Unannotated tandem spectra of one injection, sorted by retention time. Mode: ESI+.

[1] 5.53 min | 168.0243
dominant [above 30% of base peak]: m/z 166.065
intermediate [10-30%]: m/z 139.054 140.053 115.053 152.874 125.169 141.062 111.013 144.948 114.044

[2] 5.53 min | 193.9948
dominant [above 30% of base peak]: m/z 139.053 166.065 140.054
intermediate [10-30%]: m/z 167.069 169.055 184.077 131.144 116.051 127.832 170.062

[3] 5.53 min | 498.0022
dominant [above 30% of base peak]: m/z 262.082 194.062
intermediate [10-30%]: m/z 342.102 280.095
minor [below 10%]: m/z 166.058 263.081 360.115 304.047 195.060 181.855

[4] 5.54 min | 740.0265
dominant [above 30% of base peak]: m/z 262.083
intermediate [10-30%]: m/z 194.061 280.095 263.084 737.490
minor [below 10%]: m/z 360.111 195.063 388.132 379.121

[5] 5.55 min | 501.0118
dominant [above 30% of base peak]: m/z 262.082 194.057
intermediate [10-30%]: m/z 263.087 280.095 195.059 259.166
minor [below 10%]: m/z 166.064 343.210 97.988 270.036

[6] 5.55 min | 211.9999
dominant [above 30% of base peak]: m/z 167.073 168.080 139.053
intermediate [10-30%]: m/z 166.063 140.047 194.058 181.055 182.048 169.084 97.992

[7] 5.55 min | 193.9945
dominant [above 30% of base peak]: m/z 139.055 166.062 167.067 168.083
intermediate [10-30%]: m/z 140.050 95.053 121.090 128.053 138.956 126.043

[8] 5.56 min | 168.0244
dominant [above 30% of base peak]: m/z 166.064 139.051 126.985 98.045
intermediate [10-30%]: m/z 113.041 138.974
minor [below 10%]: m/z 98.060 141.991

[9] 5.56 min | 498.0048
dominant [above 30% of base peak]: m/z 262.084 194.063 250.016 280.092
intermediate [10-30%]: m/z 205.085 263.082 182.099 332.089 195.057 140.023

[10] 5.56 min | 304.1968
dominant [above 30% of base peak]: m/z 212.233
intermediate [10-30%]: m/z 191.216 195.069 213.245 182.056 260.082 158.053 258.016 138.963 193.892

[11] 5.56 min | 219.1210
dominant [above 30% of base peak]: m/z 194.057 139.055 170.057 194.081 126.012 166.067 167.076 99.886 142.066 101.949

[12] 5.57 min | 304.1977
dominant [above 30% of base peak]: m/z 212.235
intermediate [10-30%]: m/z 111.962 107.964 213.233 214.237 121.028 204.859 209.097 219.053 230.918

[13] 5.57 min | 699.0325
dominant [above 30% of base peak]: m/z 460.169 461.179 654.101 414.281 465.126 366.912 486.862 349.905 565.104 265.145

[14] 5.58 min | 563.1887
dominant [above 30% of base peak]: m/z 337.104 327.175 437.049 560.156 319.022 303.839 341.137 407.166 402.341 294.184

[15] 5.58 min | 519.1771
dominant [above 30% of base peak]: m/z 337.102 438.177 299.914 125.001 353.013 405.125 178.981 173.084 227.057 119.033

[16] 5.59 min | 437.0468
dominant [above 30% of base peak]: m/z 303.114 105.072 147.042 301.143 173.106 205.049 149.877 407.432 230.057 142.086

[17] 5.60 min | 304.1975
dominant [above 30% of base peak]: m/z 212.237 225.184 132.086 213.233 132.987 137.169 302.301
intermediate [10-30%]: m/z 103.050 133.060 199.025

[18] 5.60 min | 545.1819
dominant [above 30% of base peak]: m/z 503.318 504.325 139.071 381.131 404.985 243.116 305.890 445.288 164.922 543.151

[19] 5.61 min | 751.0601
dominant [above 30% of base peak]: m/z 437.193 438.196 337.111 365.941
intermediate [10-30%]: m/z 335.001 338.134 188.914 389.150 313.983 167.068

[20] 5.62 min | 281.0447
dominant [above 30% of base peak]: m/z 133.062 134.073 131.082 105.067 202.035 252.100
intermediate [10-30%]: m/z 237.181 191.940 103.054 161.097

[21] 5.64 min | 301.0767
dominant [above 30% of base peak]: m/z 297.099 163.980 206.996 165.042 192.788 173.035 168.918 277.010 288.100 168.972

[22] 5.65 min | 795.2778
dominant [above 30% of base peak]: m/z 287.979 324.167 521.155 437.197 517.196 226.955 216.111 437.169 505.991 793.298

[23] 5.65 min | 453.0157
dominant [above 30% of base peak]: m/z 163.037 179.031 120.086 203.037 204.159 187.082 164.069 160.086 189.048
intermediate [10-30%]: m/z 132.041

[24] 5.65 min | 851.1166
dominant [above 30% of base peak]: m/z 438.194 437.192 303.125 410.168 245.935 742.271 624.324 174.930 330.926 675.987

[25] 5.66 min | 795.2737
dominant [above 30% of base peak]: m/z 324.008 323.165 536.650 718.158 741.086 504.110 343.137 437.171 771.672 319.108

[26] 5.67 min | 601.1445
dominant [above 30% of base peak]: m/z 323.157 449.221 133.994 243.163
intermediate [10-30%]: m/z 375.233 297.195 437.179 545.385 540.321 339.119

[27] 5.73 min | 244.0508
dominant [above 30% of base peak]: m/z 130.066 198.092 143.071 172.111 142.067 131.071 144.078 170.093
intermediate [10-30%]: m/z 174.055 187.065

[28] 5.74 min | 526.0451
dominant [above 30% of base peak]: m/z 358.121 142.084 128.070 448.166 170.079 450.178 171.081 366.936 308.681 263.098

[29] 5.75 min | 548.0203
dominant [above 30% of base peak]: m/z 312.980 343.132 105.058 437.173 195.069 545.339 177.170 233.074 294.159 181.043

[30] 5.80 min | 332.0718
dominant [above 30% of base peak]: m/z 167.102 148.110 176.115 119.064 111.044 177.085 122.106 119.085 120.084 274.156

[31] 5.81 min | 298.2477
dominant [above 30% of base peak]: m/z 186.222 231.927 225.937 158.188 106.063 110.073 146.033 295.122 110.138 159.192

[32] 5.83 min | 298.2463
dominant [above 30% of base peak]: m/z 186.220 196.074
intermediate [10-30%]: m/z 212.951 137.018 229.141 158.183 135.114 176.942 187.222 266.321

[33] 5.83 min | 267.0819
dominant [above 30% of base peak]: m/z 98.984
intermediate [10-30%]: m/z 99.992 198.066 123.106
minor [below 10%]: m/z 233.083 215.086 127.884 229.855 211.924

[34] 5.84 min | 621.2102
dominant [above 30% of base peak]: m/z 456.777 133.086 437.982 378.927 418.042 433.968 287.186 316.188 310.891 422.829

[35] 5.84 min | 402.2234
dominant [above 30% of base peak]: m/z 283.262
intermediate [10-30%]: m/z 284.267 212.071 188.111 233.150 285.255
minor [below 10%]: m/z 165.086 178.143 171.137 329.180

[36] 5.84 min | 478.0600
dominant [above 30% of base peak]: m/z 436.178 142.087 117.093 368.200 343.203 354.088 222.902 112.079 380.805 197.157

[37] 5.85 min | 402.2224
dominant [above 30% of base peak]: m/z 283.261 284.268
intermediate [10-30%]: m/z 283.167 262.141 337.127 177.038 283.300 285.266 161.814 184.082

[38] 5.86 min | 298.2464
dominant [above 30% of base peak]: m/z 158.190 156.177 177.923 139.010 191.026 166.077 205.131 279.012 285.092
intermediate [10-30%]: m/z 241.972

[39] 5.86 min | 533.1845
dominant [above 30% of base peak]: m/z 291.094 412.652 254.057 297.154 509.046 267.182 284.152 237.087 185.180 400.118

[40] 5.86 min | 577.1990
dominant [above 30% of base peak]: m/z 295.201 158.963 174.076 163.049 573.172 287.203 333.659 343.122 283.267 367.894

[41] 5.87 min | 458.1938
dominant [above 30% of base peak]: m/z 342.262 230.140 286.198 174.074 343.264 231.139
intermediate [10-30%]: m/z 116.069 144.878 135.040 102.066

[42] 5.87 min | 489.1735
dominant [above 30% of base peak]: m/z 419.176 167.009 456.216 315.944 353.208 152.102 381.146 283.256 360.374 423.754

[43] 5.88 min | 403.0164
dominant [above 30% of base peak]: m/z 283.265 401.284
intermediate [10-30%]: m/z 154.102 135.000 205.099 277.037 176.085 319.228 200.141 284.263

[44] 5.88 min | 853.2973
dominant [above 30% of base peak]: m/z 493.079 808.977 133.973 226.943 261.030 850.707 118.970 548.088 585.083 646.823

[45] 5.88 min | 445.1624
dominant [above 30% of base peak]: m/z 232.118 241.987 333.287 327.791 403.181 207.059 359.143 149.096 333.851 365.040

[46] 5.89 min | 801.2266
dominant [above 30% of base peak]: m/z 730.310 449.140 202.049 682.824 387.236 165.928 349.173 266.051 452.897 226.949

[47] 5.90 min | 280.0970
dominant [above 30% of base peak]: m/z 224.125 225.129 150.088
intermediate [10-30%]: m/z 194.081 195.089 196.092 108.080 152.105 138.916 183.116

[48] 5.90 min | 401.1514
dominant [above 30% of base peak]: m/z 133.065 283.258 204.902 216.761 237.111 149.132 312.884 345.208 136.020 176.082

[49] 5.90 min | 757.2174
dominant [above 30% of base peak]: m/z 463.222 173.079 496.190 404.156 199.089 493.328 391.186 418.233 317.165 126.030

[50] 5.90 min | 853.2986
dominant [above 30% of base peak]: m/z 403.147 255.064 375.853 472.057 450.913 343.103 445.200 581.194 134.929 495.153

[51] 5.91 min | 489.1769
dominant [above 30% of base peak]: m/z 419.176 433.130 112.055 273.000 383.146 229.158 298.878 413.290 371.164 154.941

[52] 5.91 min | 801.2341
dominant [above 30% of base peak]: m/z 400.185 289.982 443.870 423.139 171.082 592.336 360.124 629.028 303.132 352.184

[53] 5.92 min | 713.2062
dominant [above 30% of base peak]: m/z 233.093 547.559 373.158 155.064 335.258 409.186 565.115 171.062 408.188 544.248

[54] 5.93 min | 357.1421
dominant [above 30% of base peak]: m/z 150.099 159.048 141.109 155.130 136.106 214.115 280.184 355.236 167.079 183.116

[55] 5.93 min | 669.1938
dominant [above 30% of base peak]: m/z 287.138 407.191 115.037 200.097 278.228 375.202 156.954 226.120 271.163 419.230

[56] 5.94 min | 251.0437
dominant [above 30% of base peak]: m/z 105.070 133.075 133.069 235.088 150.134 222.122 123.116 179.091 103.054 136.099

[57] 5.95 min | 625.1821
dominant [above 30% of base peak]: m/z 183.117 598.838 183.098 574.685 155.063 233.093 269.207 382.871 133.084 570.789

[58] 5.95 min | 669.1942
dominant [above 30% of base peak]: m/z 259.118 141.052 213.103 252.876 379.219 310.237 439.868 631.139 111.080 350.127

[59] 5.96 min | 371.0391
dominant [above 30% of base peak]: m/z 171.010 136.053 221.160 159.116 201.855 219.074 283.258 119.079 134.825 369.454

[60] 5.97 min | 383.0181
dominant [above 30% of base peak]: m/z 133.064 163.038 133.028
intermediate [10-30%]: m/z 105.069 105.031 380.332 147.047 182.038 143.092 164.038

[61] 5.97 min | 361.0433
dominant [above 30% of base peak]: m/z 305.101 277.104 249.074
intermediate [10-30%]: m/z 190.062 191.069 173.058 278.108 218.053 189.057 277.070

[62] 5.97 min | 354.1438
dominant [above 30% of base peak]: m/z 200.125 182.118 109.100 312.262 137.100
intermediate [10-30%]: m/z 165.090 97.996 137.067 109.069 135.068

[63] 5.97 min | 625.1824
dominant [above 30% of base peak]: m/z 622.419 535.047 622.910 405.070 277.180 465.153 127.037 335.249 214.112 357.162

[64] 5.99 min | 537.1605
dominant [above 30% of base peak]: m/z 127.035 465.246 155.066 243.116
intermediate [10-30%]: m/z 176.104 303.144 156.074 284.817 371.151 171.056

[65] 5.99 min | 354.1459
dominant [above 30% of base peak]: m/z 182.117 200.127 136.110 132.091 109.096 201.132 206.122
intermediate [10-30%]: m/z 225.128 180.104 266.251

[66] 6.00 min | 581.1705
dominant [above 30% of base peak]: m/z 156.073 203.055 321.138 562.152 383.880 292.877 520.085 405.226 205.131 215.141

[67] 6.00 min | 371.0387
dominant [above 30% of base peak]: m/z 283.260 105.076 248.069 255.220 185.022 249.055 200.144 240.078 268.279 217.043

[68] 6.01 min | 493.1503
dominant [above 30% of base peak]: m/z 365.162 419.188 259.115 254.997 269.987 267.947 150.070 174.050 366.151 260.108

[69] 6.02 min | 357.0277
dominant [above 30% of base peak]: m/z 186.216 200.130 137.092 330.123 145.106 263.951 181.104 324.351 113.041 354.306

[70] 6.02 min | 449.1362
dominant [above 30% of base peak]: m/z 337.169 165.995 336.145 98.989 405.062 443.879 160.087 447.297 385.158 339.167

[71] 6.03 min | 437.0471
dominant [above 30% of base peak]: m/z 133.031 123.082 337.125 163.040 164.915 371.181 216.132 290.172 405.164 247.108

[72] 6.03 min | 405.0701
dominant [above 30% of base peak]: m/z 133.029 163.039 133.065 171.069 149.108 105.031 99.064 177.056
intermediate [10-30%]: m/z 101.017 283.092

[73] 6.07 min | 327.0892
dominant [above 30% of base peak]: m/z 135.118 103.076 281.161 254.101

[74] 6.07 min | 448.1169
dominant [above 30% of base peak]: m/z 162.137 107.066 167.117 419.184 278.812 160.081 403.196 420.176 421.172 403.124

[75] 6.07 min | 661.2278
dominant [above 30% of base peak]: m/z 620.406 188.104 242.873 317.190 621.408 321.240 355.155 476.101 166.017 268.986

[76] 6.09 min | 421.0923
dominant [above 30% of base peak]: m/z 163.040 321.149 221.054 133.028 146.981 141.092 163.069 203.070
intermediate [10-30%]: m/z 145.103 168.094

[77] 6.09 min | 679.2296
dominant [above 30% of base peak]: m/z 250.854 637.633 371.174 134.022 366.730 430.322 355.145 381.232 293.995 373.149

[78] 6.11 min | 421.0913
dominant [above 30% of base peak]: m/z 163.039 321.147 133.031 181.046 247.070 339.233
intermediate [10-30%]: m/z 145.065 164.044 273.007 401.141

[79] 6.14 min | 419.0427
dominant [above 30% of base peak]: m/z 118.992 105.031 224.975 285.099 317.137 289.135 105.068 196.099 162.929 373.150

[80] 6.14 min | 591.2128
dominant [above 30% of base peak]: m/z 243.119 288.104 308.786 248.089 385.199 331.140 371.165 316.160 541.617 369.667

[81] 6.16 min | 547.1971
dominant [above 30% of base peak]: m/z 514.280 450.114 281.163 306.095 108.992 545.286 226.937 214.930 419.185 483.141

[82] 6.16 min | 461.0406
dominant [above 30% of base peak]: m/z 429.162 129.990 219.138 241.056 365.157 164.041 236.985 133.067 383.154 215.126

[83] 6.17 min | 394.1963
dominant [above 30% of base peak]: m/z 167.029 158.983 239.868 201.003 115.071 357.139 240.031
intermediate [10-30%]: m/z 119.076 172.146

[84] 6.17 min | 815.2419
dominant [above 30% of base peak]: m/z 205.016 298.709 230.129 372.169 729.298 107.967 688.138 437.173 388.270 480.157

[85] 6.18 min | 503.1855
dominant [above 30% of base peak]: m/z 397.101 154.018 334.251 492.902 441.157 448.018 233.080 288.127 452.876 126.976

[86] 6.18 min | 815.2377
dominant [above 30% of base peak]: m/z 404.116 158.960 288.908 132.989 730.374 339.185 343.214 788.938 315.180 219.112

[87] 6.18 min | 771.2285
dominant [above 30% of base peak]: m/z 132.989 769.278 353.807 442.299 745.523 267.077 222.908 768.986 185.076 409.181

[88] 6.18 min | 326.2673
dominant [above 30% of base peak]: m/z 186.222 105.094 160.003 324.162 146.105 164.945 223.747 153.071 312.173 155.124

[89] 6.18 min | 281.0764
dominant [above 30% of base peak]: m/z 168.028 122.021
intermediate [10-30%]: m/z 227.135 251.161 195.080 150.018 150.091 169.032 107.087 140.037

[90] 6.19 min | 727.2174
dominant [above 30% of base peak]: m/z 214.123 371.157 470.857 274.129 442.052 653.323 606.335 688.437 410.995 388.188

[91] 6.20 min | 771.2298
dominant [above 30% of base peak]: m/z 323.063 302.170 642.094 183.094 185.077 346.986 383.154 327.233 105.031 170.092

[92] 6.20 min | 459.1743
dominant [above 30% of base peak]: m/z 227.058 394.714 399.206 360.136 457.314 371.150 400.235 304.041 218.067 220.133

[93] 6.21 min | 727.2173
dominant [above 30% of base peak]: m/z 286.269 331.821 641.345 321.137 587.527 205.093 259.106 340.954 228.136 449.149

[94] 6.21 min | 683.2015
dominant [above 30% of base peak]: m/z 371.161 597.316 213.108 680.471 200.124 229.096 544.628 296.876 275.179 203.134

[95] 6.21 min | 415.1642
dominant [above 30% of base peak]: m/z 373.169 283.220 109.063 413.193 371.168 151.071 341.145 374.169 131.043 174.973

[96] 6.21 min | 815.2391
dominant [above 30% of base peak]: m/z 371.155 444.206 733.304 385.171 413.080 748.946 131.093 372.171 399.179 445.267

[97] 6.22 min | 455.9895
dominant [above 30% of base peak]: m/z 371.151 297.201 243.035 172.089 390.175 355.862 352.020 302.042 153.054 371.280

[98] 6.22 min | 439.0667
dominant [above 30% of base peak]: m/z 163.034 372.155 174.123
intermediate [10-30%]: m/z 371.159 269.108 375.360 119.042 193.117 170.094 429.159

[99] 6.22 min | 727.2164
dominant [above 30% of base peak]: m/z 375.200 641.346 171.061 371.161 642.371 357.140 655.379 172.920 292.236 399.123

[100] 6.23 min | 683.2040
dominant [above 30% of base peak]: m/z 597.320 212.081 257.138 257.189 376.197 227.121 399.175 177.128 243.122 512.320

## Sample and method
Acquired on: maXis
Preparation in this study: Compounds diluted from 10 mM DMSO stock to 10 µM in methanol; Kinetex C18 column, 7 min water-acetonitrile gradient with 0.1% formic acid; maXis qTOF, positive ESI, data-dependent MS/MS.
Run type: standard
Method: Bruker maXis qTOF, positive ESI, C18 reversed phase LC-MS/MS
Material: natural product library compound MLS001049111
Project: NIH Natural Products Library
